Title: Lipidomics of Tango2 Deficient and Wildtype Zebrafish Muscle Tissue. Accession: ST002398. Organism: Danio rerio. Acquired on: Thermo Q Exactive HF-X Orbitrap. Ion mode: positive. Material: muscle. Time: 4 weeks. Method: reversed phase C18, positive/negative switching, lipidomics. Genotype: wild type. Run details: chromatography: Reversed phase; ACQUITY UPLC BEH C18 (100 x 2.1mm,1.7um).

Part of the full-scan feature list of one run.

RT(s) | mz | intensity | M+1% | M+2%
610 | 1652.201 | 1.5e7 | 123 | -
610 | 700.572 | 1.5e7 | 63 | -
610 | 1533.169 | 1.4e7 | - | -
610 | 704.557 | 1.2e7 | - | -
610 | 1711.212 | 1.0e7 | 85 | -
610 | 1639.190 | 7.7e6 | - | -
610 | 781.625 | 7.1e6 | - | -
610 | 851.636 | 4.4e6 | - | -
611 | 878.627 | 8.6e7 | 62 | 17
611 | 1630.184 | 6.1e7 | 79 | 54
611 | 264.269 | 2.0e7 | - | -
611 | 632.525 | 2.0e7 | - | -
611 | 1583.180 | 1.8e7 | - | -
611 | 1587.103 | 1.4e7 | - | -
611 | 335.258 | 1.2e7 | - | -
611 | 597.488 | 1.0e7 | - | -
611 | 776.607 | 6.0e6 | - | -
613 | 1668.199 | 2.5e7 | 110 | 67
613 | 936.649 | 1.8e7 | 53 | -
613 | 844.622 | 1.6e7 | 55 | -
613 | 830.569 | 9.9e6 | 84 | -
613 | 1634.194 | 8.8e6 | - | -
613 | 880.590 | 7.9e6 | 49 | -
614 | 1526.173 | 4.4e7 | 63 | -
614 | 1549.180 | 3.4e7 | - | -
614 | 736.528 | 3.0e7 | 51 | -
614 | 1501.175 | 2.0e7 | 70 | -
614 | 712.572 | 1.9e7 | 47 | -
614 | 669.545 | 1.5e7 | 39 | -
614 | 1463.154 | 1.4e7 | - | -
614 | 863.564 | 1.1e7 | 58 | -
614 | 1648.198 | 8.1e6 | 68 | -
614 | 737.578 | 6.9e6 | - | -
614 | 856.582 | 4.8e6 | - | -
615 | 1528.137 | 6.5e7 | 108 | -
615 | 1584.065 | 1.8e7 | 113 | -
615 | 1611.082 | 1.6e7 | 70 | -
615 | 1452.095 | 1.4e7 | 125 | 103
615 | 1487.158 | 1.3e7 | 82 | -
615 | 1485.165 | 4.7e6 | - | -
615 | 770.510 | 4.6e6 | - | -
615 | 1131.316 | 4.2e6 | - | -
616 | 607.509 | 5.8e7 | 46 | -
616 | 1496.048 | 5.1e7 | 98 | 57
616 | 385.274 | 5.1e7 | 26 | -
616 | 1537.197 | 4.9e7 | 82 | -
616 | 1526.064 | 4.6e7 | 88 | -
616 | 766.575 | 4.4e7 | 56 | -
616 | 1522.065 | 4.3e7 | 100 | -
616 | 1440.103 | 3.6e7 | 92 | -
616 | 804.591 | 3.6e7 | 53 | -
616 | 364.261 | 2.4e7 | 19 | -
616 | 1489.174 | 2.3e7 | - | -
616 | 804.554 | 2.2e7 | 54 | -
616 | 1473.161 | 2.1e7 | 69 | 52
616 | 1561.201 | 1.5e7 | - | -
616 | 663.535 | 1.4e7 | 39 | -
616 | 868.587 | 1.4e7 | 50 | -
616 | 266.284 | 1.2e7 | - | -
616 | 556.531 | 1.2e7 | - | -
616 | 1511.176 | 9.8e6 | - | -
616 | 508.283 | 9.3e6 | - | -
616 | 1425.136 | 8.8e6 | - | -
616 | 1610.078 | 8.5e6 | - | -
616 | 727.567 | 6.5e6 | 40 | -
617 | 513.538 | 9.0e7 | 36 | -
617 | 1466.121 | 7.5e7 | 95 | 42
617 | 271.313 | 4.9e7 | 19 | -
617 | 633.525 | 3.0e7 | 54 | -
617 | 1499.175 | 2.6e7 | 87 | -
617 | 1521.096 | 2.3e7 | - | -
617 | 1490.055 | 2.2e7 | 104 | -
617 | 752.608 | 2.2e7 | - | -
617 | 1562.109 | 2.2e7 | 94 | -
617 | 1552.076 | 2.1e7 | 114 | -
617 | 1465.046 | 1.4e7 | - | -
617 | 390.277 | 1.3e7 | - | -
617 | 1549.082 | 1.1e7 | - | -
617 | 1451.151 | 9.8e6 | - | -
617 | 1614.076 | 9.6e6 | 106 | -
617 | 495.527 | 9.5e6 | - | -
617 | 531.548 | 8.1e6 | - | -
617 | 1500.093 | 7.7e6 | 108 | -
617 | 289.323 | 6.5e6 | - | -
617 | 354.279 | 6.4e6 | - | -
619 | 575.504 | 8.3e7 | 46 | -
619 | 704.558 | 1.9e7 | - | -
619 | 682.540 | 1.7e7 | - | -
619 | 1525.085 | 1.4e7 | - | -
619 | 665.515 | 1.3e7 | 53 | -
619 | 337.274 | 1.2e7 | - | -
619 | 928.644 | 7.6e6 | - | -
619 | 512.531 | 6.9e6 | - | -
619 | 912.647 | 5.3e6 | - | -
620 | 1583.186 | 6.8e7 | 51 | -
620 | 1560.173 | 1.7e7 | - | -
620 | 762.528 | 1.3e7 | - | -
620 | 840.566 | 1.1e7 | - | -
620 | 824.543 | 6.3e6 | - | -
621 | 962.664 | 2.8e7 | 68 | -
621 | 1550.117 | 2.6e7 | 106 | -
621 | 812.546 | 2.5e7 | 54 | -
621 | 818.569 | 2.0e7 | 53 | -
621 | 730.574 | 2.0e7 | 53 | -
621 | 1476.142 | 1.1e7 | - | -
621 | 1503.163 | 1.1e7 | - | -
621 | 1482.055 | 1.0e7 | 56 | 79
621 | 1515.060 | 1.0e7 | - | -
621 | 716.559 | 9.3e6 | - | -
621 | 1438.123 | 8.7e6 | - | -
621 | 658.542 | 7.1e6 | - | -
621 | 678.554 | 6.8e6 | - | -
621 | 641.515 | 6.7e6 | - | -
621 | 749.617 | 6.4e6 | - | -
621 | 1450.131 | 6.0e6 | - | -
622 | 776.555 | 5.3e7 | 46 | -
622 | 813.614 | 4.0e7 | - | -
622 | 1538.115 | 3.8e7 | 99 | -
622 | 1512.097 | 2.6e7 | 103 | -
622 | 1604.082 | 2.4e7 | 68 | -
622 | 1464.142 | 2.1e7 | 91 | -
622 | 1508.064 | 1.9e7 | 106 | 56
622 | 1565.167 | 1.8e7 | - | -
622 | 1586.187 | 1.7e7 | 99 | 79
622 | 1515.150 | 1.6e7 | - | -
622 | 341.305 | 1.4e7 | - | -
622 | 800.562 | 1.1e7 | 50 | -
622 | 1598.185 | 9.0e6 | 98 | -
622 | 589.483 | 7.2e6 | - | -
622 | 1625.194 | 6.8e6 | - | -
622 | 328.264 | 6.5e6 | - | -
622 | 313.274 | 5.2e6 | - | -
622 | 606.510 | 5.1e6 | - | -
624 | 820.622 | 7.1e7 | 46 | -
624 | 1578.185 | 5.8e7 | 91 | -
624 | 754.538 | 4.8e7 | 50 | -
624 | 1540.176 | 4.8e7 | 73 | -
624 | 609.525 | 4.2e7 | 44 | -
624 | 904.643 | 3.4e7 | 64 | -
624 | 613.520 | 3.4e7 | - | -
624 | 654.554 | 3.2e7 | 33 | -
624 | 756.591 | 2.9e7 | 49 | -
624 | 1516.063 | 2.7e7 | 73 | -
624 | 1567.184 | 2.7e7 | - | -
624 | 635.540 | 2.2e7 | 46 | -
624 | 1612.200 | 1.9e7 | - | -
624 | 1515.166 | 1.9e7 | - | -
624 | 1527.164 | 1.7e7 | - | -
624 | 1490.164 | 1.6e7 | 95 | -
624 | 615.499 | 1.5e7 | 39 | -
624 | 1574.182 | 1.3e7 | - | -
624 | 1543.083 | 1.1e7 | - | -
624 | 1562.173 | 9.3e6 | - | -
624 | 339.289 | 6.9e6 | - | -
624 | 1579.072 | 4.5e6 | - | -
624 | 333.243 | 4.3e6 | - | -
624 | 712.530 | 4.2e6 | - | -
625 | 629.551 | 9.4e7 | 40 | 8
625 | 1552.172 | 5.6e7 | 98 | -
625 | 1558.077 | 2.2e7 | 109 | -
625 | 1666.214 | 1.9e7 | 85 | -
625 | 826.632 | 1.6e7 | 67 | -
625 | 889.581 | 1.2e7 | - | -
625 | 1649.204 | 1.1e7 | - | -
625 | 536.504 | 7.1e6 | - | -
626 | 1640.201 | 7.2e7 | 106 | 70
626 | 1602.185 | 7.1e7 | 103 | 73
626 | 1600.131 | 6.8e7 | 97 | -
626 | 1628.202 | 6.6e7 | 91 | 57
626 | 742.574 | 1.5e7 | 59 | -
626 | 1682.217 | 1.5e7 | - | -
626 | 1617.188 | 1.3e7 | - | -
626 | 1720.229 | 1.2e7 | 112 | -
626 | 906.606 | 9.3e6 | - | -
627 | 1632.198 | 9.0e7 | 108 | 68
627 | 1626.155 | 3.9e7 | 104 | -
627 | 767.605 | 2.5e7 | - | -
627 | 218.826 | 1.9e7 | - | -
627 | 208.775 | 5.5e6 | - | -
628 | 1652.205 | 2.8e7 | 117 | 96
628 | 856.585 | 2.5e7 | 61 | -
628 | 1614.168 | 8.0e6 | - | -
628 | 872.558 | 6.2e6 | - | -
628 | 930.658 | 4.8e6 | - | -
630 | 1576.138 | 2.6e7 | 92 | -
630 | 641.551 | 1.9e7 | 49 | -
630 | 1585.134 | 1.4e7 | - | -
630 | 1528.069 | 6.5e6 | - | -
631 | 570.548 | 7.6e7 | 37 | -
631 | 1595.185 | 7.6e7 | - | -
631 | 711.567 | 5.9e7 | 50 | -
631 | 621.525 | 4.2e7 | 41 | -
631 | 1486.064 | 1.6e7 | - | -
631 | 1515.123 | 9.9e6 | - | -
631 | 866.632 | 8.4e6 | 66 | -
631 | 1685.234 | 8.0e6 | 63 | -
631 | 1536.113 | 7.7e6 | - | -
631 | 1549.132 | 7.5e6 | - | -
631 | 1511.094 | 7.1e6 | - | -
632 | 754.539 | 7.8e7 | 54 | -
